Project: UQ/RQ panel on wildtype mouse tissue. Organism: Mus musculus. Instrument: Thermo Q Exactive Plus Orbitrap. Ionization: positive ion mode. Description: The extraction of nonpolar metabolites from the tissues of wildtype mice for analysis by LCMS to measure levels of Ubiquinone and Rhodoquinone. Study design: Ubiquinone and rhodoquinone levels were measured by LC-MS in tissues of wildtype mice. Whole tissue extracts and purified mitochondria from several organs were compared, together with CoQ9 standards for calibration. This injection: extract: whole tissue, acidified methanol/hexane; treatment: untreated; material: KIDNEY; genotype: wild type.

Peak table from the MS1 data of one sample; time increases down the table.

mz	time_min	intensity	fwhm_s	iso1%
791.542	4.27	2.9e4	17	-
741.554	4.27	2.9e4	9	-
958.729	4.27	2.8e4	9	-
825.646	4.27	2.6e4	9	-
903.627	4.27	2.5e4	7	-
887.631	4.27	2.4e4	7	-
910.168	4.27	2.4e4	7	-
822.606	4.28	6.6e4	10	-
867.687	4.28	5.5e4	13	-
601.478	4.28	4.7e4	17	-
814.595	4.28	3.6e4	7	-
615.588	4.28	3.1e4	17	60
938.710	4.28	3.0e4	5	-
990.708	4.28	2.9e4	7	-
812.647	4.28	2.7e4	3	-
604.971	4.28	2.6e4	12	-
727.552	4.28	2.5e4	6	-
804.612	4.28	2.3e4	3	-
721.575	4.28	2.2e4	5	-
974.724	4.28	2.1e4	5	-
904.678	4.28	2.0e4	4	-
753.624	4.28	1.8e4	5	-
894.711	4.29	6.2e4	11	-
844.701	4.29	5.8e4	4	-
866.677	4.29	5.8e4	12	-
909.688	4.29	5.7e4	5	-
656.621	4.29	5.5e4	3	28
868.689	4.29	5.0e4	9	-
834.587	4.29	4.1e4	8	-
686.398	4.29	3.7e4	18	-
622.547	4.29	3.7e4	12	-
883.676	4.29	3.6e4	9	-
683.521	4.29	3.6e4	9	-
852.124	4.29	3.2e4	3	-
604.534	4.29	2.8e4	15	-
747.531	4.29	2.4e4	9	-
955.715	4.29	2.0e4	5	-
881.130	4.29	2.0e4	4	-
623.542	4.29	1.9e4	7	-
710.608	4.30	3.5e4	7	-
618.482	4.30	2.9e4	9	-
843.622	4.30	2.8e4	7	-
789.624	4.30	2.0e4	5	-
874.633	4.30	1.9e4	6	-
935.618	4.31	4.0e4	6	-
713.549	4.31	2.7e4	7	-
924.745	4.31	2.6e4	6	-
710.496	4.31	2.2e4	6	-
874.810	4.31	1.7e4	5	-
742.572	4.32	4.1e4	10	-
989.727	4.32	3.5e4	9	-
671.540	4.32	2.6e4	4	-
872.619	4.32	2.1e4	11	-
945.709	4.32	2.1e4	6	-
692.033	4.33	5.2e4	10	-
663.013	4.33	4.3e4	12	-
761.579	4.33	3.6e4	7	-
838.649	4.33	3.3e4	4	-
789.530	4.33	2.6e4	9	-
830.652	4.34	6.4e4	6	70
722.491	4.34	4.9e4	9	-
732.547	4.34	3.7e4	6	-
635.453	4.34	3.2e4	7	-
724.511	4.34	3.0e4	12	-
799.596	4.34	2.8e4	2	-
773.431	4.34	2.6e4	10	-
642.212	4.34	2.6e4	4	-
629.514	4.34	2.5e4	4	-
741.568	4.34	2.3e4	6	-
623.552	4.34	2.1e4	7	-
751.507	4.34	2.1e4	5	-
805.626	4.34	2.0e4	4	-
632.640	4.34	2.0e4	17	-
862.602	4.34	1.9e4	3	-
900.641	4.34	1.9e4	9	-
959.716	4.34	1.8e4	9	-
782.663	4.36	5.5e4	7	-
750.074	4.36	5.5e4	9	-
630.620	4.36	5.2e4	15	28
804.635	4.36	4.9e4	6	-
809.664	4.36	3.9e4	3	-
771.606	4.36	3.7e4	8	-
756.593	4.36	3.7e4	6	-
746.554	4.36	3.6e4	7	-
828.681	4.36	3.1e4	5	-
699.555	4.36	3.1e4	9	-
887.676	4.36	2.6e4	4	-
905.636	4.36	2.0e4	10	-
620.525	4.36	2.0e4	6	-
873.634	4.36	2.0e4	6	-
767.535	4.36	2.0e4	7	-
682.606	4.36	1.9e4	2	-
928.730	4.36	1.7e4	4	-
696.464	4.37	3.2e4	5	-
846.617	4.37	3.2e4	5	-
626.498	4.37	2.1e4	7	-
832.699	4.38	5.6e4	4	-
954.728	4.38	4.4e4	9	82
755.568	4.38	3.5e4	9	-
892.686	4.38	3.4e4	12	-
825.675	4.38	3.3e4	9	-
630.505	4.38	2.9e4	2	-
996.731	4.38	2.7e4	7	75
681.593	4.38	2.0e4	9	-
854.691	4.39	4.8e4	6	-
787.593	4.39	3.1e4	6	-
904.629	4.39	3.0e4	3	-
933.685	4.39	2.9e4	4	-
856.680	4.39	2.4e4	6	-
992.754	4.39	1.9e4	6	-
621.537	4.39	1.9e4	15	-
684.543	4.40	5.9e4	14	-
722.637	4.40	4.6e4	6	-
743.584	4.40	3.4e4	8	-
687.555	4.40	3.3e4	6	-
855.656	4.40	3.1e4	4	-
939.737	4.40	2.4e4	10	-
631.482	4.40	2.1e4	4	-
948.727	4.40	1.7e4	14	-
638.572	4.41	6.0e4	17	40
894.175	4.41	4.6e4	6	27
685.551	4.41	4.2e4	11	-
689.521	4.41	3.4e4	9	-
650.564	4.41	3.0e4	6	-
676.528	4.41	2.7e4	4	-
812.663	4.41	2.5e4	10	-
671.556	4.41	2.4e4	9	-
849.652	4.41	2.3e4	6	-
947.740	4.41	2.0e4	5	-
890.646	4.41	2.0e4	15	-
873.649	4.41	1.8e4	6	-
949.724	4.41	1.8e4	5	-
694.603	4.42	5.5e4	9	44
810.669	4.42	5.3e4	7	-
666.617	4.42	4.4e4	6	-
780.654	4.42	3.7e4	5	52
801.591	4.42	3.7e4	6	-
827.605	4.42	3.5e4	7	-
696.626	4.42	3.4e4	4	-
698.543	4.42	3.4e4	4	48
708.621	4.42	3.1e4	6	46
926.743	4.42	2.9e4	9	-
664.579	4.42	2.8e4	7	-
902.666	4.42	2.7e4	7	-
656.524	4.42	2.7e4	4	-
741.599	4.42	2.6e4	4	-
958.719	4.42	2.5e4	7	-
923.193	4.42	2.5e4	6	-
630.407	4.42	2.1e4	2	-
847.618	4.42	2.0e4	7	-
703.577	4.43	4.7e4	6	-
796.656	4.43	4.6e4	9	-
736.631	4.43	4.2e4	6	-
823.660	4.43	3.2e4	9	-
802.577	4.43	3.1e4	4	-
723.637	4.43	2.4e4	7	-
901.665	4.43	2.0e4	7	-
790.638	4.43	1.8e4	4	-
647.429	4.43	1.8e4	4	-
649.423	4.43	1.8e4	7	-
794.612	4.44	5.5e4	7	-
848.646	4.44	4.6e4	8	-
852.695	4.44	4.3e4	4	-
818.650	4.44	3.8e4	4	-
825.591	4.44	3.6e4	3	-
821.626	4.44	3.3e4	2	-
941.727	4.44	3.0e4	4	-
798.670	4.44	2.0e4	7	-
882.711	4.45	3.2e4	5	-
676.519	4.45	2.3e4	9	-
793.570	4.46	4.3e4	4	-
937.724	4.46	3.6e4	3	-
870.706	4.46	3.4e4	4	-
965.721	4.46	2.6e4	8	-
632.649	4.46	2.4e4	8	-
694.461	4.46	2.3e4	7	-
990.741	4.46	1.9e4	6	-
663.571	4.46	1.7e4	5	-
654.526	4.47	2.8e4	2	-
736.657	4.48	5.5e4	2	-
712.568	4.48	3.9e4	4	-
723.498	4.48	2.9e4	20	-
621.548	4.48	2.5e4	7	-
681.607	4.49	3.0e4	7	-
737.637	4.49	2.7e4	7	-
750.655	4.50	7.0e4	9	55
738.644	4.50	6.7e4	12	-
864.705	4.50	6.5e4	3	82
652.595	4.50	6.5e4	2	-
780.683	4.50	6.3e4	6	-
722.626	4.50	5.8e4	7	-
678.592	4.50	4.7e4	12	-
729.609	4.50	4.2e4	2	-
681.618	4.50	3.9e4	10	-
622.583	4.50	3.9e4	13	-
716.233	4.50	3.2e4	2	-
901.646	4.50	3.0e4	4	-
904.675	4.50	2.9e4	5	-
903.652	4.50	2.9e4	13	-
623.587	4.50	2.7e4	9	-
